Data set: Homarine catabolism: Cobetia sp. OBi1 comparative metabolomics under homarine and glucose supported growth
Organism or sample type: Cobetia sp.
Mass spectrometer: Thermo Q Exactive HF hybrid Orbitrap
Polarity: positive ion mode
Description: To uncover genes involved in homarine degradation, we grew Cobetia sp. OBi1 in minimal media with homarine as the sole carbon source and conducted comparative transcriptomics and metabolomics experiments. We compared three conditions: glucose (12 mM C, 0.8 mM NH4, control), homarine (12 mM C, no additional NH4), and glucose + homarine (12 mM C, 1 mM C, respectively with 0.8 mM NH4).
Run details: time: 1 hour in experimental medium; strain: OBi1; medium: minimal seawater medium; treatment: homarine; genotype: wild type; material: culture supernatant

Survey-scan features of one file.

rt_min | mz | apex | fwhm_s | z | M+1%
2.23 | 227.176 | 1.3e6 | 5 | 1 | 13
2.23 | 358.208 | 6.5e5 | 5 | 1 | 16
2.23 | 239.139 | 6.1e5 | 7 | 1 | 12
2.23 | 146.060 | 4.1e5 | 5 | - | -
2.23 | 208.118 | 3.9e5 | 5 | - | -
2.23 | 200.092 | 3.2e5 | 5 | - | -
2.23 | 137.071 | 2.2e5 | 7 | - | -
2.24 | 140.034 | 9.6e6 | 5 | 1 | 6
2.24 | 151.097 | 8.6e6 | 5 | 1 | 7
2.24 | 174.055 | 6.9e6 | 4 | 1 | 10
2.24 | 168.123 | 4.6e6 | 5 | 1 | 6
2.24 | 202.180 | 4.5e6 | 5 | 1 | 11
2.24 | 122.024 | 3.2e6 | 5 | 1 | 7
2.24 | 166.087 | 2.2e6 | 4 | 1 | 8
2.24 | 152.071 | 1.9e6 | 5 | 1 | 10
2.24 | 314.182 | 1.1e6 | 5 | - | -
2.24 | 196.155 | 9.7e5 | 4 | - | -
2.24 | 184.134 | 9.5e5 | 4 | 1 | 10
2.24 | 421.093 | 9.4e5 | 5 | 1 | 27
2.24 | 215.103 | 8.1e5 | 5 | - | -
2.24 | 187.144 | 7.2e5 | 4 | - | -
2.24 | 202.144 | 6.6e5 | 4 | - | -
2.24 | 280.176 | 6.5e5 | 4 | - | -
2.24 | 163.050 | 6.4e5 | 5 | - | -
2.24 | 89.060 | 6.3e5 | 5 | - | -
2.24 | 217.107 | 5.6e5 | 4 | - | -
2.24 | 124.076 | 4.7e5 | 8 | - | -
2.24 | 201.066 | 4.6e5 | 5 | - | -
2.24 | 316.197 | 4.6e5 | 5 | - | -
2.24 | 135.097 | 4.3e5 | 9 | 1 | 18
2.24 | 247.202 | 3.7e5 | 4 | - | -
2.24 | 111.056 | 3.4e5 | 5 | - | -
2.24 | 232.155 | 3.1e5 | 7 | - | -
2.24 | 125.071 | 3.0e5 | 19 | - | -
2.24 | 94.029 | 3.0e5 | 4 | - | -
2.24 | 211.144 | 3.0e5 | 5 | - | -
2.24 | 125.082 | 2.6e5 | 37 | - | -
2.24 | 267.145 | 2.5e5 | 5 | - | -
2.24 | 200.128 | 2.5e5 | 5 | - | -
2.24 | 156.139 | 2.5e5 | 5 | - | -
2.24 | 156.102 | 2.5e5 | 5 | - | -
2.24 | 173.081 | 2.3e5 | 4 | - | -
2.24 | 194.081 | 2.2e5 | 4 | - | -
2.24 | 235.118 | 2.1e5 | 4 | - | -
2.24 | 252.145 | 2.1e5 | 4 | - | -
2.24 | 197.129 | 2.1e5 | 4 | - | -
2.24 | 216.123 | 2.0e5 | 5 | - | -
2.24 | 158.118 | 2.0e5 | 6 | - | -
2.26 | 124.087 | 1.7e6 | 5 | 1 | 7
2.26 | 188.128 | 1.4e6 | 5 | 1 | 12
2.26 | 88.040 | 1.4e6 | 4 | - | -
2.26 | 150.076 | 1.2e6 | 5 | - | -
2.26 | 233.186 | 1.0e6 | 5 | 1 | 10
2.26 | 190.050 | 8.8e5 | 4 | - | -
2.26 | 142.123 | 8.2e5 | 5 | - | -
2.26 | 270.155 | 6.3e5 | 4 | - | -
2.26 | 253.129 | 5.7e5 | 4 | - | -
2.26 | 130.087 | 5.5e5 | 5 | - | -
2.26 | 190.108 | 4.8e5 | 26 | - | -
2.26 | 186.113 | 4.8e5 | 5 | - | -
2.26 | 124.112 | 4.8e5 | 5 | - | -
2.26 | 71.061 | 4.7e5 | 5 | - | -
2.26 | 359.243 | 3.5e5 | 5 | - | -
2.26 | 194.118 | 3.3e5 | 5 | - | -
2.26 | 211.072 | 3.2e5 | 4 | - | -
2.26 | 192.096 | 2.8e5 | 4 | 1 | 18
2.26 | 298.186 | 2.5e5 | 5 | - | -
2.26 | 195.134 | 2.5e5 | 4 | - | -
2.26 | 125.096 | 2.4e5 | 5 | - | -
2.26 | 144.102 | 2.1e5 | 5 | - | -
2.26 | 218.139 | 2.1e5 | 4 | - | -
2.26 | 315.191 | 2.0e5 | 5 | - | -
2.26 | 187.051 | 2.0e5 | 7 | - | -
2.27 | 98.072 | 2.0e5 | 7 | - | -
2.29 | 104.071 | 1.4e6 | 176 | 1 | 5
2.30 | 477.206 | 2.1e5 | 43 | 1 | 21
2.33 | 277.062 | 4.0e5 | 140 | - | -
2.33 | 342.170 | 2.8e5 | 84 | - | -
2.33 | 86.061 | 2.2e5 | 28 | - | -
2.33 | 118.087 | 2.2e5 | 25 | - | -
2.33 | 123.041 | 2.1e5 | 30 | - | -
2.35 | 261.088 | 9.8e5 | 118 | 1 | 10
2.35 | 171.113 | 8.5e5 | 166 | 1 | 10
2.36 | 122.082 | 3.3e5 | 177 | - | -
2.39 | 297.160 | 4.1e5 | 121 | - | -
2.42 | 116.107 | 5.6e5 | 31 | - | -
2.42 | 60.065 | 2.6e5 | 152 | - | -
2.45 | 96.045 | 1.5e6 | 37 | - | -
2.50 | 172.076 | 1.6e6 | 27 | 1 | 13
2.50 | 237.912 | 5.6e5 | 23 | - | -
2.50 | 322.848 | 3.3e5 | 17 | - | -
2.51 | 144.982 | 6.7e6 | 30 | 1 | 4
2.51 | 233.915 | 2.9e6 | 20 | 1 | 6
2.51 | 324.846 | 4.5e5 | 16 | 1 | 8
2.51 | 250.942 | 3.2e5 | 19 | 1 | 7
2.51 | 149.014 | 2.9e5 | 37 | - | -
2.53 | 411.990 | 3.8e5 | 60 | - | -
2.53 | 162.009 | 2.5e5 | 29 | - | -
2.54 | 353.937 | 1.0e6 | 43 | 1 | 5
2.54 | 146.060 | 2.0e5 | 23 | - | -
2.58 | 139.123 | 3.7e5 | 11 | - | -
2.61 | 113.108 | 7.4e5 | 145 | - | -
2.68 | 147.056 | 7.5e5 | 35 | 1 | 10
2.71 | 112.062 | 4.4e5 | 8 | - | -
2.71 | 123.056 | 2.7e5 | 23 | 1 | 9
2.76 | 97.040 | 3.6e5 | 15 | - | -
2.86 | 72.082 | 4.3e5 | 36 | - | -
2.91 | 69.046 | 6.3e5 | 15 | - | -
2.91 | 111.092 | 5.9e5 | 16 | - | -
2.91 | 139.123 | 3.6e5 | 30 | - | -
2.92 | 154.050 | 4.6e5 | 79 | 1 | 8
2.97 | 167.093 | 2.4e5 | 32 | - | -
2.99 | 148.097 | 5.8e5 | 23 | 1 | 7
3.02 | 130.087 | 9.1e5 | 25 | - | -
3.02 | 122.024 | 2.2e5 | 35 | - | -
3.14 | 223.097 | 2.5e5 | 201 | - | -
3.29 | 74.061 | 2.0e6 | 21 | 1 | 4
3.32 | 124.087 | 4.9e5 | 36 | - | -
3.43 | 111.056 | 5.4e5 | 22 | 1 | 7
3.44 | 120.056 | 6.8e5 | 19 | - | -
3.44 | 339.265 | 2.1e5 | 166 | - | -
3.46 | 341.104 | 3.7e5 | 130 | - | -
3.46 | 119.061 | 3.5e5 | 7 | - | -
3.46 | 152.071 | 3.2e5 | 18 | - | -
3.50 | 170.081 | 2.1e6 | 16 | 1 | 8
3.55 | 296.046 | 2.4e6 | 187 | - | -
3.57 | 72.082 | 4.2e5 | 100 | - | -
3.67 | 116.071 | 1.1e6 | 20 | 1 | 6
3.67 | 367.095 | 1.0e6 | 117 | - | -
3.67 | 124.087 | 5.2e5 | 45 | - | -
3.67 | 115.123 | 2.6e5 | 137 | - | -
3.75 | 132.102 | 2.6e5 | 16 | - | -
3.75 | 97.040 | 2.1e5 | 16 | - | -
3.79 | 150.113 | 3.0e6 | 35 | 1 | 6
3.82 | 172.097 | 2.4e5 | 26 | - | -
3.87 | 71.061 | 2.6e5 | 83 | - | -
3.89 | 60.065 | 2.2e5 | 34 | - | -
3.90 | 116.107 | 2.0e5 | 50 | - | -
3.92 | 309.041 | 6.1e5 | 156 | - | -
3.93 | 139.123 | 4.2e5 | 74 | - | -
3.93 | 61.040 | 2.5e5 | 140 | - | -
3.95 | 111.092 | 6.5e5 | 57 | - | -
3.96 | 100.076 | 3.0e5 | 29 | - | -
3.98 | 230.248 | 2.1e5 | 16 | - | -
3.99 | 119.061 | 5.8e6 | 37 | 1 | 7
3.99 | 106.029 | 4.2e5 | 35 | - | -
4.04 | 302.991 | 1.4e6 | 23 | - | -
4.10 | 111.092 | 6.7e5 | 22 | - | -
4.10 | 196.108 | 3.9e5 | 5 | - | -
4.11 | 124.040 | 2.2e7 | 39 | 1 | 7
4.11 | 304.987 | 5.7e5 | 23 | - | -
4.11 | 303.995 | 2.0e5 | 22 | 1 | 16
4.13 | 70.066 | 6.4e5 | 5 | - | -
4.17 | 208.101 | 6.0e5 | 31 | - | -
4.17 | 383.115 | 4.6e5 | 15 | 1 | 8
4.19 | 396.110 | 3.7e5 | 12 | - | -
4.22 | 88.076 | 4.0e7 | 13 | 1 | 5
4.22 | 70.066 | 9.5e5 | 12 | 1 | 6
4.23 | 425.125 | 2.6e5 | 10 | 1 | 18
4.23 | 60.065 | 2.4e5 | 64 | - | -
4.25 | 338.057 | 1.3e6 | 14 | - | -
4.25 | 326.175 | 3.8e5 | 14 | 1 | 18
4.25 | 129.103 | 2.4e5 | 15 | - | -
4.26 | 139.050 | 2.7e5 | 21 | - | -
4.34 | 241.102 | 6.3e5 | 173 | - | -
4.34 | 152.071 | 2.1e5 | 42 | - | -
4.35 | 100.076 | 2.8e5 | 4 | - | -
4.35 | 383.153 | 2.8e5 | 35 | - | -
4.38 | 284.164 | 1.5e6 | 59 | - | -
4.38 | 269.035 | 2.6e5 | 165 | - | -
4.41 | 86.061 | 3.5e5 | 30 | - | -
4.43 | 111.092 | 4.6e5 | 5 | - | -
4.46 | 112.062 | 6.6e6 | 18 | 1 | 3
4.48 | 124.087 | 4.6e5 | 10 | - | -
4.49 | 113.108 | 6.5e5 | 46 | - | -
4.49 | 144.077 | 3.4e5 | 67 | 1 | 7
4.49 | 102.092 | 2.0e5 | 67 | - | -
4.51 | 239.106 | 1.2e7 | 181 | 1 | 8
4.51 | 114.092 | 2.7e5 | 5 | - | -
4.51 | 71.061 | 2.4e5 | 16 | - | -
4.51 | 99.056 | 2.3e5 | 27 | - | -
4.52 | 163.050 | 5.0e5 | 30 | - | -
4.54 | 61.040 | 2.4e5 | 37 | - | -
4.55 | 177.055 | 2.4e5 | 201 | - | -
4.57 | 194.085 | 4.2e5 | 83 | - | -
4.57 | 134.118 | 3.7e5 | 30 | - | -
4.60 | 124.087 | 4.6e5 | 5 | - | -
4.63 | 114.092 | 2.6e5 | 15 | 1 | 12
4.63 | 102.092 | 2.6e5 | 27 | - | -
4.66 | 120.102 | 1.3e6 | 15 | 1 | 6
4.67 | 100.076 | 3.4e5 | 26 | - | -
4.69 | 111.092 | 8.7e5 | 14 | - | -
4.69 | 130.159 | 7.1e5 | 56 | - | -
4.69 | 139.123 | 5.2e5 | 26 | 1 | 12
4.69 | 124.087 | 4.8e5 | 36 | - | -
4.75 | 276.196 | 8.1e5 | 172 | - | -
4.75 | 265.004 | 4.3e5 | 49 | - | -
4.76 | 97.048 | 1.0e6 | 19 | 1 | 5
4.76 | 339.346 | 3.2e5 | 49 | 1 | 16
4.78 | 111.092 | 5.3e5 | 29 | - | -
